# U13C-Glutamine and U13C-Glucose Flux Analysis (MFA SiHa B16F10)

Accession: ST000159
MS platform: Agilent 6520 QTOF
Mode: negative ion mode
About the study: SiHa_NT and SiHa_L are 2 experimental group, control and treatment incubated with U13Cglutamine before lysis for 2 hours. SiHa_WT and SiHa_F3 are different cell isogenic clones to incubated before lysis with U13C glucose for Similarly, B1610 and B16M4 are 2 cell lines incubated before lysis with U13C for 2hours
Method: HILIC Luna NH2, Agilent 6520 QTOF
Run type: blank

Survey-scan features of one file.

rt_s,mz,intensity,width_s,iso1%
1605,382.909,1.1e3,17,-
1605,813.750,1.1e3,44,-
1605,673.790,1.0e3,25,-
1605,538.806,9.8e2,7,-
1606,289.059,2.0e3,6,-
1606,838.746,2.0e3,230,-
1606,400.864,1.9e3,123,-
1606,194.939,1.8e3,7,-
1606,461.282,1.2e3,5,-
1607,355.861,1.7e3,6,-
1608,628.748,1.6e3,157,-
1609,672.753,1.7e3,38,-
1609,561.812,1.2e3,19,-
1609,209.071,1.2e3,23,-
1609,651.362,1.0e3,11,-
1609,611.790,9.8e2,30,-
1609,491.298,9.5e2,5,-
1609,493.806,9.2e2,11,-
1610,690.765,1.2e3,61,-
1610,598.823,1.2e3,11,-
1611,474.280,1.3e3,19,-
1611,502.286,1.1e3,12,-
1611,277.126,1.0e3,11,-
1611,654.752,1.0e3,13,-
1612,313.903,1.6e3,32,-
1612,674.793,1.3e3,13,-
1612,592.322,1.2e3,18,-
1612,254.912,1.2e3,10,-
1612,265.007,1.2e3,20,-
1612,377.190,1.1e3,37,-
1612,432.926,9.2e2,5,-
1613,489.298,1.6e3,5,-
1613,431.231,1.5e3,19,-
1613,626.324,1.2e3,11,-
1613,215.918,1.1e3,29,-
1613,691.380,9.3e2,7,-
1614,402.195,1.4e3,5,-
1614,593.782,1.3e3,45,-
1614,623.363,1.1e3,10,-
1614,413.050,1.1e3,37,-
